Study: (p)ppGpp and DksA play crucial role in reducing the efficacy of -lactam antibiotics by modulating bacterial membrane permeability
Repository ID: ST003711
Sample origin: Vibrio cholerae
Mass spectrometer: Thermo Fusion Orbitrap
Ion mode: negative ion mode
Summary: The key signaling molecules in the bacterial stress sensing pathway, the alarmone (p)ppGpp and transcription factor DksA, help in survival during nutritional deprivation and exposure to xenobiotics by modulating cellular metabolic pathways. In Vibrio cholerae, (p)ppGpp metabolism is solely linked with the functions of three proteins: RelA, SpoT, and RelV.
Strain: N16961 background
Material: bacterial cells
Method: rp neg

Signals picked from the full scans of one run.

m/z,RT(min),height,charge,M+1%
305.861,0.05,2.9e4,-,-
159.887,0.05,2.6e4,-,-
205.923,0.05,2.6e4,-,-
222.914,0.05,2.5e4,-,-
186.934,0.11,8.3e3,-,-
168.887,0.14,1.8e4,-,-
324.908,0.14,1.5e4,-,-
243.903,0.14,4.6e3,-,-
464.803,0.14,3.9e3,-,-
602.792,0.14,3.7e3,-,-
488.808,0.17,6.0e3,-,-
557.811,0.17,5.3e3,-,-
213.883,0.17,3.8e3,-,-
271.924,0.17,3.6e3,-,-
207.976,0.20,7.6e3,-,-
608.809,0.20,5.3e3,-,-
249.942,0.20,4.2e3,-,-
204.937,0.20,4.0e3,-,-
410.865,0.20,3.9e3,-,-
409.823,0.20,3.1e3,-,-
91.014,0.23,1.3e4,-,-
353.855,0.23,2.6e3,-,-
257.955,0.26,3.7e3,-,-
474.834,0.29,8.2e3,-,-
161.885,0.29,7.0e3,-,-
462.878,0.29,6.2e3,-,-
289.890,0.29,4.3e3,-,-
196.944,0.29,4.1e3,-,-
168.949,0.29,4.0e3,-,-
325.907,0.29,4.0e3,-,-
141.056,0.29,3.7e3,-,-
90.995,0.32,8.0e3,-,-
330.826,0.32,4.0e3,-,-
127.040,0.32,3.8e3,-,-
113.061,0.32,3.7e3,-,-
308.858,0.32,3.4e3,-,-
405.864,0.32,3.2e3,-,-
617.225,0.32,3.2e3,-,-
232.764,0.35,6.4e3,-,-
138.860,0.35,6.2e3,-,-
147.963,0.35,5.1e3,-,-
471.837,0.35,4.9e3,-,-
193.035,0.35,4.7e3,-,-
176.998,0.35,4.4e3,-,-
142.975,0.35,4.1e3,-,-
237.898,0.35,4.1e3,-,-
74.025,0.35,3.4e3,-,-
328.831,0.35,3.3e3,-,-
210.950,0.38,9.1e3,-,-
230.766,0.38,7.2e3,-,-
193.927,0.38,6.4e3,-,-
342.855,0.38,4.7e3,-,-
213.883,0.38,4.1e3,-,-
294.831,0.38,3.5e3,-,-
177.040,0.38,3.4e3,-,-
148.919,0.41,3.2e4,-,-
165.929,0.41,6.8e3,-,-
150.916,0.41,5.5e3,-,-
234.762,0.41,5.1e3,-,-
184.916,0.41,4.9e3,-,-
177.913,0.41,4.9e3,-,-
130.992,0.41,4.1e3,-,-
304.870,0.41,3.7e3,-,-
149.937,0.41,3.6e3,-,-
246.864,0.41,3.2e3,-,-
288.915,0.41,3.0e3,-,-
182.955,0.41,2.7e3,-,-
226.909,0.44,2.5e4,-,-
209.919,0.44,2.3e4,-,-
348.859,0.44,2.0e4,-,-
245.895,0.44,1.8e4,-,-
262.912,0.44,1.0e4,-,-
136.862,0.44,1.0e4,-,-
161.885,0.44,7.8e3,-,-
182.900,0.44,7.7e3,-,-
143.935,0.44,7.3e3,-,-
152.925,0.44,6.7e3,-,-
193.932,0.44,5.0e3,-,-
340.860,0.44,4.9e3,-,-
523.774,0.44,4.4e3,-,-
137.036,0.44,4.3e3,-,-
252.916,0.46,3.1e4,-,-
260.916,0.46,2.7e4,-,-
309.857,0.46,2.1e4,-,-
257.914,0.46,2.1e4,-,-
90.993,0.46,1.7e4,-,-
257.819,0.46,1.6e4,-,-
224.921,0.46,1.5e4,-,-
90.996,0.46,1.2e4,-,-
216.880,0.46,1.1e4,-,-
353.896,0.46,1.0e4,-,-
323.900,0.46,9.8e3,-,-
307.891,0.46,9.4e3,-,-
356.831,0.46,8.6e3,-,-
257.857,0.46,8.4e3,-,-
311.852,0.46,7.6e3,-,-
196.922,0.46,6.6e3,-,-
292.909,0.46,6.3e3,-,-
303.896,0.46,5.7e3,-,-
325.901,0.46,5.5e3,-,-
295.905,0.46,5.3e3,-,-
104.929,0.46,4.9e3,-,-
237.908,0.46,4.9e3,-,-
274.859,0.46,4.6e3,-,-
138.891,0.46,4.5e3,-,-
149.024,0.46,4.0e3,-,-
250.888,0.46,3.7e3,-,-
184.896,0.46,3.1e3,-,-
123.020,0.46,2.6e3,-,-
114.934,0.49,2.7e4,-,-
265.851,0.49,2.6e4,-,-
229.874,0.49,2.6e4,-,-
275.880,0.49,2.3e4,-,-
163.941,0.49,1.7e4,-,-
205.936,0.49,1.6e4,-,-
335.891,0.49,1.5e4,-,-
255.822,0.49,1.4e4,-,-
99.926,0.49,1.4e4,-,-
261.851,0.49,1.3e4,-,-
221.947,0.49,1.3e4,-,-
197.808,0.49,8.4e3,-,-
277.877,0.49,8.4e3,-,-
377.844,0.49,8.0e3,-,-
231.871,0.49,8.0e3,-,-
101.941,0.49,7.5e3,-,-
195.811,0.49,5.5e3,-,-
366.870,0.49,5.0e3,-,-
130.944,0.49,5.0e3,-,-
201.906,0.49,4.7e3,-,-
171.103,0.49,4.6e3,-,-
90.933,0.49,4.2e3,-,-
208.932,0.49,3.9e3,-,-
233.931,0.52,3.2e4,-,-
217.866,0.52,2.9e4,-,-
246.887,0.52,2.5e4,-,-
197.902,0.52,2.4e4,-,-
227.894,0.52,1.9e4,-,-
135.902,0.52,1.7e4,-,-
125.873,0.52,1.3e4,-,-
324.882,0.52,1.3e4,-,-
333.895,0.52,1.2e4,-,-
181.917,0.52,1.1e4,-,-
187.874,0.52,6.4e3,-,-
127.870,0.52,5.6e3,-,-
137.899,0.52,5.4e3,-,-
100.004,0.52,5.0e3,-,-
319.890,0.52,4.7e3,-,-
162.893,0.52,4.7e3,-,-
330.899,0.55,9.1e3,-,-
197.963,0.58,3.1e4,-,-
110.985,0.73,3.2e4,-,-
162.842,0.73,2.6e4,-,-
196.895,0.73,2.3e4,-,-
243.028,0.73,2.2e4,-,-
138.980,0.73,1.4e4,-,-
166.833,0.73,7.9e3,-,-
164.839,0.76,2.5e4,-,-
225.062,0.76,2.2e4,-,-
222.842,0.76,1.3e4,-,-
154.898,0.76,1.2e4,-,-
168.949,0.76,9.3e3,-,-
211.874,0.76,8.2e3,-,-
166.835,0.76,8.1e3,-,-
445.073,0.79,2.5e4,-,-
195.051,0.79,1.9e4,-,-
465.974,0.79,1.3e4,-,-
272.000,0.79,1.2e4,-,-
207.051,0.79,1.0e4,-,-
128.881,0.79,8.4e3,-,-
426.022,0.82,3.4e4,-,-
375.116,0.82,2.7e4,-,-
135.902,0.82,2.7e4,-,-
149.045,0.82,2.5e4,-,-
587.091,0.82,2.4e4,-,-
334.126,0.82,1.8e4,-,-
827.268,0.82,1.8e4,-,-
342.060,0.82,1.7e4,-,-
199.001,0.82,1.7e4,-,-
873.274,0.82,1.7e4,-,-
261.073,0.82,1.6e4,-,-
658.986,0.82,1.3e4,-,-
226.824,0.82,1.3e4,-,-
588.075,0.82,1.2e4,-,-
124.894,0.82,1.2e4,-,-
103.003,0.82,1.2e4,-,-
199.899,0.82,1.1e4,-,-
196.944,0.82,1.1e4,-,-
231.863,0.82,1.1e4,-,-
279.767,0.82,1.0e4,-,-
142.051,0.82,8.9e3,-,-
209.067,0.82,8.3e3,-,-
277.770,0.82,7.7e3,-,-
241.794,0.82,7.4e3,-,-
159.860,0.82,5.7e3,-,-
164.957,0.85,3.3e4,-,-
180.900,0.85,3.1e4,-,-
203.844,0.85,2.4e4,-,-
127.870,0.85,2.3e4,-,-
241.892,0.85,2.3e4,-,-
170.871,0.85,1.8e4,-,-
399.046,0.85,1.7e4,-,-
130.944,0.85,1.6e4,-,-
187.874,0.85,1.5e4,-,-
177.845,0.85,1.5e4,-,-
165.844,0.85,1.4e4,-,-
337.056,0.85,1.3e4,-,-
136.894,0.85,1.2e4,-,-
604.070,0.85,1.2e4,-,-
211.831,0.85,1.1e4,-,-
219.863,0.85,9.7e3,-,-
232.859,0.85,9.5e3,-,-
182.900,0.85,8.7e3,-,-
137.899,0.85,8.0e3,-,-
343.995,0.85,7.8e3,-,-
174.887,0.85,7.2e3,-,-
126.890,0.85,5.1e3,-,-
76.012,0.85,4.1e3,-,-
104.954,0.88,2.4e4,-,-
628.057,0.88,2.3e4,-,-
164.927,0.88,2.2e4,-,-
256.822,0.88,2.1e4,-,-
122.894,0.88,1.7e4,-,-
177.913,0.88,1.6e4,-,-
136.910,0.88,1.6e4,-,-
276.988,0.88,1.4e4,-,-
182.897,0.88,1.2e4,-,-
172.868,0.88,1.2e4,-,-
242.078,0.88,1.1e4,-,-
222.997,0.88,9.4e3,-,-
126.881,0.88,8.7e3,-,-
166.924,0.88,8.1e3,-,-
260.816,0.88,7.6e3,-,-
148.950,0.88,7.4e3,-,-
587.030,0.88,7.0e3,-,-
437.906,0.88,6.2e3,-,-
192.970,0.91,3.2e4,-,-
223.899,0.91,3.0e4,-,-
222.910,0.91,2.4e4,-,-
252.973,0.91,2.0e4,-,-
258.819,0.91,1.9e4,-,-
224.911,0.91,1.5e4,-,-
315.834,0.91,1.4e4,-,-
261.813,0.91,1.2e4,-,-
230.991,0.91,8.3e3,-,-
170.833,0.91,8.0e3,-,-
91.235,0.91,8.0e3,-,-
214.952,0.91,7.7e3,-,-
290.994,0.91,7.0e3,-,-
252.960,0.91,6.4e3,-,-
289.890,0.91,6.3e3,-,-
253.827,0.94,1.8e4,-,-
216.967,0.94,1.8e4,-,-
369.000,0.94,1.7e4,-,-
281.914,0.94,1.6e4,-,-
91.013,0.94,1.1e4,-,-
317.831,0.94,9.9e3,-,-
283.903,0.94,7.7e3,-,-
290.971,0.94,6.3e3,-,-
143.865,0.94,5.7e3,-,-
342.937,0.94,4.8e3,-,-
270.965,0.94,4.5e3,-,-
206.938,0.94,4.4e3,-,-
202.978,0.97,1.8e4,-,-
311.000,0.97,1.8e4,-,-
282.841,0.97,1.3e4,-,-
300.927,0.97,9.9e3,-,-
273.942,0.97,9.3e3,-,-
284.954,0.97,8.8e3,-,-
215.937,0.97,8.4e3,-,-
274.955,0.97,7.9e3,-,-
416.847,0.97,7.9e3,-,-
290.021,0.97,7.7e3,-,-
144.960,0.97,6.8e3,-,-
284.838,0.97,5.4e3,-,-
308.978,0.97,4.8e3,-,-
377.861,0.97,4.4e3,-,-
251.930,0.97,4.4e3,-,-
322.887,0.97,4.0e3,-,-
319.947,1.00,3.3e4,-,-
234.939,1.00,2.8e4,-,-
191.020,1.00,2.2e4,-,-
227.937,1.00,1.5e4,-,-
118.927,1.00,1.5e4,-,-
255.929,1.00,1.5e4,-,-
341.929,1.00,1.4e4,-,-
248.922,1.00,1.3e4,-,-
457.050,1.00,1.3e4,-,-
239.974,1.00,9.7e3,-,-
174.983,1.00,8.9e3,-,-
367.906,1.00,7.1e3,-,-
113.061,1.00,4.9e3,-,-
194.856,1.00,3.0e3,-,-
239.988,1.03,2.4e4,-,-
299.919,1.03,2.0e4,-,-
103.920,1.03,1.3e4,-,-
145.014,1.03,1.2e4,-,-
391.016,1.03,9.8e3,-,-
118.933,1.03,5.2e3,-,-
168.836,1.03,5.1e3,-,-
595.664,1.03,3.4e3,-,-
68.996,1.05,2.0e4,-,-
189.932,1.05,1.4e4,-,-
98.956,1.05,9.2e3,-,-
90.773,1.05,6.8e3,-,-
235.909,1.05,4.9e3,-,-
196.885,1.05,4.2e3,-,-
482.102,1.08,2.7e4,-,-
194.924,1.08,2.6e4,-,-
221.947,1.08,2.2e4,-,-
490.818,1.08,2.0e4,-,-
260.994,1.08,1.8e4,-,-
145.050,1.08,1.4e4,-,-
136.863,1.08,1.3e4,-,-
245.114,1.08,1.3e4,-,-
262.002,1.08,8.9e3,-,-
188.933,1.08,8.8e3,-,-
320.864,1.08,8.6e3,-,-
311.852,1.08,6.2e3,-,-
258.182,1.08,5.5e3,-,-
196.922,1.08,5.2e3,-,-
248.887,1.08,5.0e3,-,-
304.870,1.08,4.2e3,-,-
134.865,1.11,3.1e4,-,-
146.082,1.11,2.4e4,-,-
307.856,1.11,2.0e4,-,-
536.823,1.11,1.9e4,-,-
134.866,1.11,1.7e4,-,-
232.932,1.11,1.6e4,-,-
337.056,1.11,1.4e4,-,-
306.050,1.11,1.4e4,-,-
102.949,1.11,1.4e4,-,-
216.880,1.11,1.3e4,-,-
362.876,1.11,1.2e4,-,-
145.942,1.11,1.2e4,-,-
251.077,1.11,1.0e4,-,-
146.961,1.11,8.3e3,-,-
262.912,1.11,7.3e3,-,-
181.947,1.11,5.9e3,-,-
211.915,1.11,5.8e3,-,-
232.945,1.11,5.1e3,-,-
334.880,1.11,4.2e3,-,-
128.878,1.11,3.7e3,-,-
242.078,1.14,2.8e4,-,-
148.919,1.14,2.2e4,-,-
288.084,1.14,2.0e4,-,-
309.857,1.14,1.6e4,-,-
148.939,1.14,9.3e3,-,-
347.053,1.14,8.7e3,-,-
187.072,1.14,6.4e3,-,-
396.082,1.14,6.2e3,-,-
229.937,1.14,6.2e3,-,-
257.857,1.14,5.7e3,-,-
576.815,1.14,5.6e3,-,-
213.873,1.14,4.1e3,-,-
257.955,1.14,3.6e3,-,-
617.226,1.14,3.0e3,-,-
286.017,1.17,2.2e4,-,-
133.015,1.17,2.1e4,-,-
264.073,1.17,1.6e4,-,-
90.993,1.17,1.4e4,-,-
196.048,1.17,1.3e4,-,-
99.926,1.17,1.3e4,-,-
404.015,1.17,1.0e4,-,-
208.935,1.17,1.0e4,-,-
90.995,1.17,9.3e3,-,-
323.900,1.17,9.2e3,-,-
269.076,1.17,8.6e3,-,-
444.973,1.17,8.5e3,-,-
384.033,1.17,7.6e3,-,-
431.034,1.17,7.0e3,-,-
369.022,1.17,5.9e3,-,-
439.097,1.17,5.9e3,-,-
194.988,1.17,5.3e3,-,-
409.052,1.17,5.1e3,-,-
512.961,1.17,4.5e3,-,-
291.875,1.17,4.4e3,-,-
274.859,1.17,3.7e3,-,-
221.067,1.20,2.8e4,-,-
161.045,1.20,2.7e4,-,-
391.900,1.20,2.3e4,-,-
144.923,1.20,2.1e4,-,-
258.951,1.20,2.0e4,-,-
129.936,1.20,1.2e4,-,-
256.951,1.20,9.0e3,-,-
212.945,1.20,8.5e3,-,-
362.952,1.20,5.5e3,-,-
196.944,1.20,5.3e3,-,-
342.825,1.20,5.2e3,-,-
366.870,1.20,5.2e3,-,-
115.015,1.20,5.1e3,-,-
106.944,1.20,4.8e3,-,-
318.131,1.20,4.3e3,-,-
305.861,1.20,4.0e3,-,-
189.052,1.20,3.3e3,-,-
114.934,1.23,2.6e4,-,-
554.834,1.23,1.1e4,-,-
295.905,1.23,5.6e3,-,-
135.030,1.23,3.9e3,-,-
213.889,1.26,2.6e4,-,-
218.982,1.26,1.7e4,-,-
